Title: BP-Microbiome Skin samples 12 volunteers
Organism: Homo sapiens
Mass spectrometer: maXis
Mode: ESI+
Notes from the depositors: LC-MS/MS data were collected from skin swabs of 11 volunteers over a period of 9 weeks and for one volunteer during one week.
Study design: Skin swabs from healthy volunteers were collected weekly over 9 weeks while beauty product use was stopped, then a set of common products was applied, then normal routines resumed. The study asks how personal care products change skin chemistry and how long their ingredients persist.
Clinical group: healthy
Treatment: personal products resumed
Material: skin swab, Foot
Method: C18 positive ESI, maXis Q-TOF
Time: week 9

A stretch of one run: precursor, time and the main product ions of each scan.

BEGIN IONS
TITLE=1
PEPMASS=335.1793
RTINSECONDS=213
335.1806 100
329.8716 37
317.1753 32
317.1505 36
316.1918 19
304.1177 44
300.1785 34
299.1564 30
298.1464 30
282.1685 26
281.1776 44
263.2041 44
263.1138 43
258.0629 14
257.2524 31
257.1408 20
223.1287 32
220.9574 9
175.0483 39
174.0529 31
173.0813 30
165.0943 23
151.9545 13
151.0956 41
151.0711 58
149.0694 26
137.1343 38
107.0508 41
END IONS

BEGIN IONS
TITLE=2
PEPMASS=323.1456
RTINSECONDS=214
323.1463 100
321.1422 7
314.7124 4
314.0639 5
307.1516 6
306.2047 2
305.2037 6
299.1048 7
296.0768 9
289.2008 4
289.1332 7
288.3461 4
286.1192 10
285.1986 7
269.1097 5
261.1473 8
259.1114 12
258.0405 8
249.1485 5
243.1665 6
220.8894 8
198.9639 10
185.1231 7
185.0068 8
179.1087 5
175.1088 6
164.1073 11
153.0887 10
133.0884 10
105.0691 11
END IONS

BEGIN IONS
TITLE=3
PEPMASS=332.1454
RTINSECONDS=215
330.1388 30
315.1146 32
313.1943 27
313.1287 42
301.1263 23
300.0923 26
299.2045 31
297.2066 30
295.1907 52
287.1154 34
286.1158 30
284.1186 34
277.1783 24
256.1599 23
253.0925 31
246.1079 23
237.1199 22
228.0821 33
220.1426 24
209.0513 29
205.0838 21
203.0562 27
196.0806 34
193.0555 26
189.0494 26
185.0880 21
171.1227 31
167.0721 23
166.0817 31
163.1055 26
150.0661 57
149.0607 100
137.0592 29
133.0654 31
107.0495 34
105.0365 22
END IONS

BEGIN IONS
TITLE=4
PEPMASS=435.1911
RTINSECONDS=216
435.1931 100
433.2360 11
419.1969 23
418.2326 12
418.1927 12
417.1815 26
415.1772 13
409.9484 15
405.8452 14
401.1970 14
375.0667 11
373.1404 16
339.1536 21
337.1175 12
304.0934 11
284.1018 11
272.0592 12
271.1027 12
257.2014 13
253.1810 11
250.1599 14
217.0946 15
211.0739 14
209.0456 11
208.1326 11
186.0656 11
181.0481 12
165.0637 12
147.1244 12
137.0584 14
133.0668 14
122.0312 14
121.0413 32
113.0922 12
107.0476 23
93.0434 11
END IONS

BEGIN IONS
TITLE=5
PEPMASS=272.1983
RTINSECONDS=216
272.2017 100
255.1936 53
255.1604 59
255.1205 47
254.1752 34
253.1810 28
238.1492 36
237.1685 40
237.1409 35
230.0378 23
219.1350 40
193.1549 29
190.9675 32
164.0819 33
159.0762 37
156.0768 32
149.0621 46
109.1009 18
99.0807 33
81.0364 35
END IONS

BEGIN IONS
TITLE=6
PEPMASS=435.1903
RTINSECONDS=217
435.1931 100
433.2653 17
433.2238 19
428.2730 13
419.2580 13
419.1806 13
417.1851 32
414.0964 13
408.9668 18
388.7957 18
387.4406 15
381.2130 13
375.2148 13
375.0359 13
363.2118 12
344.1692 13
338.7876 12
337.1577 13
327.1729 15
315.7925 13
299.2148 12
273.1785 13
263.0880 14
245.0425 18
237.1103 12
229.1431 12
229.0017 17
204.0800 15
172.1265 14
156.0619 15
133.0608 14
131.0870 13
123.0831 17
121.0384 17
107.0496 24
97.0648 12
END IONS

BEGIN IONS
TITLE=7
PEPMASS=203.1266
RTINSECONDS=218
203.1298 100
200.1404 17
186.1170 18
185.1257 20
184.0939 27
176.0411 18
169.1226 17
168.1117 11
167.1054 21
158.9884 17
149.1154 21
146.0605 17
145.0005 17
139.1073 17
123.1140 17
121.1065 21
111.1158 21
97.1000 23
95.0872 19
93.0702 15
END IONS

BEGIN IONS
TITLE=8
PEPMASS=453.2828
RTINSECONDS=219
453.2837 100
451.2633 39
451.2233 37
437.2359 35
436.2951 30
436.0377 21
435.1955 35
419.1112 23
385.1898 20
380.1152 26
368.1191 30
367.2234 27
356.2216 21
337.1538 23
325.9980 35
284.0916 23
261.1407 22
249.1483 34
237.1133 25
234.1412 30
219.9390 31
209.1547 27
195.0970 20
185.0743 43
177.0475 27
165.0866 23
162.1294 31
161.0605 22
143.1013 27
143.0680 36
140.0689 24
137.0644 32
135.0840 35
133.0677 36
121.0285 35
111.0446 27
END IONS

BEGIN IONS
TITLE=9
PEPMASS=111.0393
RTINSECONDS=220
108.5326 57
99.5302 100
99.0122 99
98.5127 57
90.5295 39
87.0067 32
END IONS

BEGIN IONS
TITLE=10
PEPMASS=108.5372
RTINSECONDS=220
98.6122 5
98.5109 100
98.0209 19
97.5137 27
90.9423 12
86.9993 26
END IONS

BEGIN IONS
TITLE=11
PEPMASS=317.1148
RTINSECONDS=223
315.3191 25
306.1210 14
303.9303 43
302.0479 32
299.1426 35
298.2458 32
294.1165 44
293.1797 39
293.0878 40
291.0324 16
287.0512 28
284.1687 51
282.1382 57
281.1907 38
279.1876 36
260.0977 41
249.0291 46
240.0641 36
215.1423 17
209.1115 38
201.1062 35
194.0399 54
191.0168 37
181.0988 37
168.0498 23
155.1616 16
155.0230 18
151.1883 28
149.0661 100
133.0424 48
113.0245 71
107.0514 47
98.9758 44
END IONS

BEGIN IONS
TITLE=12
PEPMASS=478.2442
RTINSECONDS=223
461.1758 40
443.3448 40
434.1551 30
403.1622 47
392.0989 30
356.1277 38
341.1809 29
337.1684 33
328.0470 29
308.1033 30
306.0897 29
305.0959 31
284.1623 34
283.1677 75
282.1559 69
281.1579 72
265.1115 37
261.1921 28
242.0888 29
239.1133 29
223.0959 38
218.0885 35
217.0816 51
211.0730 56
205.0822 30
204.0799 37
190.0559 35
187.0728 36
180.0863 40
173.0586 45
167.0721 30
147.0471 29
132.0857 40
123.1184 30
107.0504 100
99.0806 30
END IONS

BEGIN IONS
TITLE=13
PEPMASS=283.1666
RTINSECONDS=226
283.1646 63
280.7109 35
270.0789 24
265.2590 21
265.0648 33
264.1788 45
260.0784 46
255.1045 25
246.1077 31
238.0662 36
229.1249 33
211.1719 42
211.1113 31
195.0963 12
194.0869 27
189.1285 29
176.9654 23
175.1046 45
159.0761 27
155.1715 9
136.9968 19
135.1279 35
135.0840 19
125.1271 28
107.0493 100
97.0628 31
96.0899 29
81.0686 35
END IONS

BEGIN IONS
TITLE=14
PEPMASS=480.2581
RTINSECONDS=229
465.2444 23
461.2183 25
445.2386 30
425.2214 23
422.1035 22
421.2218 23
367.1851 23
355.1829 23
329.0450 22
307.1896 27
303.1925 22
300.1885 29
299.0839 22
297.1055 22
284.1981 24
284.1715 54
284.1016 24
283.2223 26
283.1698 100
283.1274 29
243.1508 26
236.0980 32
233.0746 23
191.0635 27
189.1272 61
175.1139 23
164.1072 21
155.0774 22
151.0343 22
147.0808 35
144.0636 21
137.0593 22
133.1043 23
133.0607 25
107.0497 74
86.0322 27
END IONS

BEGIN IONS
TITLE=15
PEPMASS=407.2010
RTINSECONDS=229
391.2175 37
391.1703 40
390.0428 41
385.0922 43
375.1857 63
374.2276 41
373.2169 46
373.1785 36
372.2420 45
372.1231 61
363.1508 48
355.2429 35
337.1428 43
331.1108 73
307.1653 62
293.1353 37
288.0961 43
272.1443 38
252.1445 52
249.1200 51
230.1521 41
227.1276 100
210.0929 56
208.0664 54
205.0845 95
203.0928 49
203.0616 54
202.1053 70
200.0953 37
183.1000 64
175.0770 52
163.1104 55
155.0700 42
153.0861 40
151.0343 66
149.0935 49
END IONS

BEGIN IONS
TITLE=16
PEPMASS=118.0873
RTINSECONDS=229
118.0870 100
118.0672 15
117.8124 18
END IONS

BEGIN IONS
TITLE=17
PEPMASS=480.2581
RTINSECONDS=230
480.2641 39
478.3013 27
478.2448 32
449.1779 31
435.1499 30
398.2597 32
389.1719 25
375.2129 39
353.1479 28
347.0220 31
339.2120 32
309.1930 31
305.1515 41
301.1784 25
296.6858 29
291.1206 27
288.1840 27
284.1742 55
283.1672 59
274.1847 34
267.1630 25
253.0797 27
251.1228 31
243.1633 36
221.1612 27
217.0886 28
206.9926 28
189.1367 34
180.0811 36
135.1048 35
133.0906 33
130.0466 27
123.0831 33
107.0493 100
104.0304 32
91.0523 27
END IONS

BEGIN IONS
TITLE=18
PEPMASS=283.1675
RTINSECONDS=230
267.1663 55
266.1405 62
265.2494 45
253.0481 57
249.1892 48
247.9073 51
239.1502 51
220.1248 59
209.1030 62
183.1216 58
180.1051 44
177.1136 38
174.0580 41
165.0687 58
163.0826 53
149.0984 37
147.1219 39
143.0962 66
135.1487 36
133.0883 40
107.0512 100
99.0411 58
97.1000 57
END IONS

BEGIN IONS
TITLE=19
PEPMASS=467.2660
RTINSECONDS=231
467.2679 87
465.2469 100
447.2461 31
433.2072 30
432.2484 30
431.2238 29
413.2146 34
404.2806 27
378.1373 35
352.1922 26
349.1546 25
329.1786 31
315.0227 27
294.1847 27
288.1536 27
287.1556 30
283.1442 26
267.0526 36
257.1662 26
235.1003 29
230.1191 28
228.9776 40
226.1198 25
225.1081 26
217.0916 39
195.1158 27
195.0936 27
189.1067 29
179.1326 25
167.1054 29
163.0800 37
161.0757 26
155.0478 31
118.0823 32
97.1020 35
87.0494 40
END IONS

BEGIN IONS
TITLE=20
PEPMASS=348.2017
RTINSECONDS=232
332.2007 32
331.1653 30
328.0795 37
313.1625 27
312.2209 70
311.2238 100
303.1130 41
302.0687 30
297.1757 29
294.2200 24
293.2167 43
276.1930 25
275.1863 27
252.2108 27
236.1348 38
233.1536 44
229.0498 35
228.1511 34
217.1472 27
212.1771 52
201.1203 41
193.1549 26
191.1653 25
177.0977 31
169.1262 33
167.1054 35
159.1213 37
155.1032 30
150.1002 35
147.1146 41
143.1180 25
125.0982 30
123.0787 28
119.0824 25
109.1029 38
109.0655 35
END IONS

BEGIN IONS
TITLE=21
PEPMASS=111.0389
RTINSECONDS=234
109.5145 41
108.5348 54
100.0327 31
99.5291 89
98.5105 53
90.7131 15
90.5995 21
90.5768 19
90.5277 54
88.6499 27
79.0191 100
75.9438 39
END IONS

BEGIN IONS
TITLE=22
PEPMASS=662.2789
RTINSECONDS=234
645.3735 16
645.3179 19
644.3639 20
601.2880 20
578.9305 17
577.2147 16
549.1799 18
531.0930 16
461.0949 18
417.1460 38
416.2026 16
401.1293 18
388.1539 18
386.1348 18
385.1367 19
369.1346 16
367.1855 16
359.1430 19
337.0992 16
322.0726 17
296.1041 19
211.0912 16
210.0833 17
209.0804 100
208.0609 18
191.0699 51
181.0509 68
174.0345 22
167.0695 50
164.1557 19
163.0812 22
154.0667 18
149.0596 17
143.0515 16
121.1063 25
112.0356 20
END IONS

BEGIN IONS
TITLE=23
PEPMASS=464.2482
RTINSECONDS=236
462.2313 42
449.3046 40
448.1171 43
447.6501 44
447.1834 32
431.2175 32
429.2102 56
427.2347 32
421.0836 44
417.0914 47
411.1931 100
411.1569 38
393.1943 52
321.1677 41
321.1490 39
313.1417 32
309.1163 36
303.0856 42
296.1008 36
285.1920 52
261.8417 38
259.1115 44
249.0670 38
247.1069 44
245.1390 92
241.1065 43
228.1002 36
227.1285 45
213.1469 32
203.0931 32
195.1005 45
193.1577 52
169.0462 38
167.0681 40
139.0569 38
125.0916 31
END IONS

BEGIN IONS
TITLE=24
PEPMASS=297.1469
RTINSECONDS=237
295.2327 32
295.1749 34
295.1497 28
281.1910 35
281.1377 33
280.2219 39
279.1393 52
261.1185 25
258.1269 25
254.1246 25
237.0911 100
235.0884 25
225.0899 27
223.0724 29
212.1468 28
211.0726 41
210.1220 37
199.0790 33
197.1344 33
193.0970 26
179.0450 33
177.0609 32
175.1089 32
166.0741 35
163.0218 27
156.1067 36
152.0501 44
151.0761 38
140.0761 36
138.0507 30
135.0426 28
123.0788 32
100.0885 32
100.0507 31
99.0926 33
99.0787 35
END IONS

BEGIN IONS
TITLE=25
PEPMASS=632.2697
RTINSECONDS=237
632.2604 36
617.3832 45
608.1878 41
541.2660 36
510.1479 38
498.1680 34
446.1667 35
440.2450 36
418.1685 41
417.1597 70
401.2928 40
389.1722 34
388.0280 38
385.1157 39
353.1051 36
345.0957 36
332.1177 36
320.0887 36
285.8773 45
279.1049 37
263.0656 34
233.0962 41
213.1615 39
209.0809 100
195.0688 37
191.0703 72
182.0875 36
181.0926 34
181.0499 72
175.0773 42
167.0693 33
153.0888 34
153.0543 49
131.0871 43
123.0501 42
99.0431 37
END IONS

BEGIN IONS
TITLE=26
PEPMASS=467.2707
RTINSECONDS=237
467.2761 100
465.2474 32
453.2278 29
450.3419 33
449.2562 18
448.7276 26
437.6628 26
435.2249 20
430.1966 22
392.2726 23
350.1920 23
349.1958 21
335.1878 25
328.9337 26
315.0477 18
299.0534 19
293.1425 20
275.1569 29
260.1076 20
247.1413 21
229.1493 24
224.9856 28
215.0784 34
199.1014 26
197.0786 29
195.0966 27
185.0854 21
183.0760 19
177.0662 34
177.0133 33
173.1180 26
167.0773 26
157.1242 22
136.9249 19
109.0989 26
103.0535 22
END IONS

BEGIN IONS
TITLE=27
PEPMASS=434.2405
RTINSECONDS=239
432.2298 46
421.1000 44
415.2301 45
401.2370 52
399.2095 54
399.1842 51
387.1474 47
387.1161 61
381.2559 43
369.1271 77
364.1711 43
357.2545 42
319.1540 44
301.1127 53
279.1513 50
259.1659 40
235.1310 56
232.1199 46
223.1407 44
221.1141 51
219.0674 55
217.1415 42
213.1092 84
209.0801 65
205.1180 50
189.1151 61
188.9921 40
181.0482 100
165.0203 41
161.1313 43
155.8907 64
149.1277 50
149.0597 46
140.0761 55
133.0976 60
126.0562 56
END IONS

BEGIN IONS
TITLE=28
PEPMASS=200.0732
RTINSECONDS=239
200.0763 100
184.1507 20
183.1487 43
183.0974 41
175.0825 5
159.9650 29
156.1588 35
156.0818 26
156.0211 36
155.1048 20
155.0130 71
137.9666 40
115.9792 48
112.1219 12
106.0383 48
95.0852 41
91.0531 87
END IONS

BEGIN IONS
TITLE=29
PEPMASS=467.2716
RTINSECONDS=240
465.2667 85
465.2518 100
465.1973 45
451.2744 40
450.2778 42
449.4478 41
449.1528 40
447.2505 42
431.2253 62
431.1865 48
429.2321 42
421.2549 39
413.2110 53
413.0979 50
361.1386 61
357.1003 53
349.1510 61
348.0079 66
331.2124 50
314.1520 60
274.1585 50
239.1810 60
235.1736 63
231.0368 46
223.1405 45
222.9446 55
203.1270 58
190.1196 68
175.1114 58
159.0787 53
149.1009 54
140.0737 72
140.0525 52
125.0960 40
119.0825 63
99.0431 80
END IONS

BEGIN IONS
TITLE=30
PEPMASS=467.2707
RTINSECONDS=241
467.2749 100
465.2405 47
450.2277 18
449.2665 21
448.8705 22
448.1506 33
436.2413 18
433.2611 22
433.1453 21
431.2318 32
428.3923 16
385.2090 23
367.2045 20
338.0525 27
332.0740 37
331.1328 21
323.1795 20
319.6619 18
313.1380 27
292.1528 25
273.1818 22
267.8719 24
265.1038 22
261.1280 27
252.9849 39
245.0705 24
243.1355 22
241.1557 19
239.1564 17
229.1461 25
228.1362 29
207.0842 28
203.1270 26
172.1019 25
147.1147 23
140.0690 27
END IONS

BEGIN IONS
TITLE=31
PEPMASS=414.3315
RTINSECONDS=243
414.3347 100
399.2031 42
397.2646 36
395.2385 41
381.2827 38
377.2526 32
374.9510 35
363.1776 34
361.9587 42
361.2216 35
359.2252 35
331.1617 41
329.1100 34
313.1977 32
290.1446 38
285.1179 39
284.2156 40
281.1041 35
277.2677 34
267.1598 47
241.1649 48
239.1287 35
225.0569 45
222.1646 32
217.1511 48
203.1750 35
156.1214 52
147.1098 32
136.0863 42
135.1118 31
133.1044 30
127.1095 32
125.0960 37
123.0831 55
122.0707 37
95.0832 45
END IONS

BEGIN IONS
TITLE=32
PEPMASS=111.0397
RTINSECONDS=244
108.8954 45
100.0208 62
98.9996 53
91.0239 100
END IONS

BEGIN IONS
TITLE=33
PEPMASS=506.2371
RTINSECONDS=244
474.2582 29
472.1998 41
471.2111 42
470.2382 28
443.1568 23
389.1289 28
363.1815 23
359.6819 24
351.2604 23
324.1487 23
313.1205 21
310.1458 30
309.1509 100
295.6836 32
279.0948 29
271.1714 21
267.1534 23
267.1144 22
267.0917 32
261.2051 28
243.1207 29
240.1073 21
238.0572 29
236.1349 22
229.0824 25
195.0743 24
184.1399 25
183.0768 44
177.0555 22
167.0849 36
161.0581 30
159.1414 21
153.0912 21
133.0769 21
127.1096 33
121.0647 25
END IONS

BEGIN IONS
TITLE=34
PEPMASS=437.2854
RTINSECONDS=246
437.2868 100
435.2701 40
421.3448 23
421.2796 21
419.2827 23
418.2575 23
404.2731 32
403.3184 28
401.2519 23
383.2342 19
375.1709 32
341.0234 30
336.1716 22
327.2054 24
309.2003 18
309.1688 21
302.9195 21
298.9056 18
284.1456 24
283.0542 20
275.1964 27
264.2890 21
251.1167 21
237.0952 25
217.1093 17
214.1290 33
207.0643 38
193.9681 18
181.0478 24
167.0715 24
157.0868 22
155.1024 28
140.0714 35
133.0839 29
122.9487 33
95.0852 26
END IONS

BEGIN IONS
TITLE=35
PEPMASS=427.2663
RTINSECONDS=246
427.2657 100
425.2510 15
425.0415 21
412.2781 18
411.0641 15
394.2732 20
392.2251 17
391.2140 17
377.2219 17
375.2708 17
375.2092 17
375.1823 14
369.4440 14
368.0392 16
337.2234 16
337.1394 15
333.1871 15
331.1980 19
321.2206 18
307.0541 18
294.1508 19
271.1485 16
225.1286 19
202.1055 15
193.1411 17
184.1372 16
179.1540 19
163.1157 14
146.1038 15
145.0461 21
143.1038 16
143.0729 20
139.0545 29
137.0551 21
90.9879 22
83.0549 21
END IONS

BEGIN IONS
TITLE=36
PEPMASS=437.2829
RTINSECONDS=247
435.2685 100
435.2342 100
405.1967 64
402.0616 70
401.2847 39
400.1227 61
399.1967 41
393.7266 57
383.1912 41
377.1833 53
368.1117 74
357.2581 43
355.2020 61
355.1233 68
343.2000 38
324.1273 37
319.1361 37
307.1935 34
306.2047 36
293.2071 39
287.0783 39
281.1943 59
259.1562 52
238.0142 52
234.1018 37
227.1344 68
227.1045 33
217.1415 24
210.0844 60
201.0527 38
193.0914 55
177.0555 56
165.0969 34
137.0900 61
125.0961 61
99.0589 69
END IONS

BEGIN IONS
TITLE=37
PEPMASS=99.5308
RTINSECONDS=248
99.5311 100
97.0277 50
90.5259 6
88.0236 41
END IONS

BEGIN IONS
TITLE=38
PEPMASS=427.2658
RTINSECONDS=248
427.2708 100
425.2059 29
411.2367 31
411.2096 33
395.2233 33
392.2413 29
378.1224 30
378.0606 42
376.3618 37
357.7771 33
349.2034 31
323.2406 38
295.1918 40
291.1550 32
251.1673 33
246.1393 41
243.1389 38
238.0390 30
234.9940 40
223.1705 34
220.0543 40
216.9162 32
211.1290 46
202.1082 42
193.1275 44
192.0791 35
190.0540 37
180.1160 29
173.1390 37
147.0401 38
133.0220 29
123.1164 30
123.0767 31
101.0774 30
99.0432 33
97.0669 29
END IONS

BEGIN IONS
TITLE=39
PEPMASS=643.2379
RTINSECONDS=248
641.1592 36
630.7071 33
621.2671 30
610.2226 47
605.3022 43
592.1304 50
511.2892 34
491.2266 35
466.3437 39
457.1129 30
417.2257 36
417.1535 68
387.1452 30
377.1065 30
340.1285 34
339.0881 42
321.1247 41
319.1471 30
313.1841 34
311.1225 32
310.2220 33
306.1111 32
296.0942 33
293.0781 36
292.0818 33
287.0449 34
278.1913 52
246.1362 32
233.1115 41
226.0425 34
217.0860 37
191.0685 43
183.0949 32
181.0475 100
173.0660 34
167.0729 39
END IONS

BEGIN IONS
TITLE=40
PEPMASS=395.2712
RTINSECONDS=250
395.2747 25
393.2086 18
377.2384 26
376.1805 15
361.2675 20
360.1763 26
341.1998 21
332.2556 21
293.2857 20
290.1213 30
277.2020 18
267.1569 18
261.7165 15
261.1187 9
259.1212 12
243.1730 19
219.1382 24
217.1417 17
216.1469 21
215.1252 19
210.0789 21
207.1445 19
198.1294 26
193.1800 12
192.0929 17
187.1003 35
177.8103 21
177.0954 16
167.0671 20
165.0919 21
147.0474 28
127.0470 35
125.1006 24
118.0877 100
99.0471 24
91.0524 18
END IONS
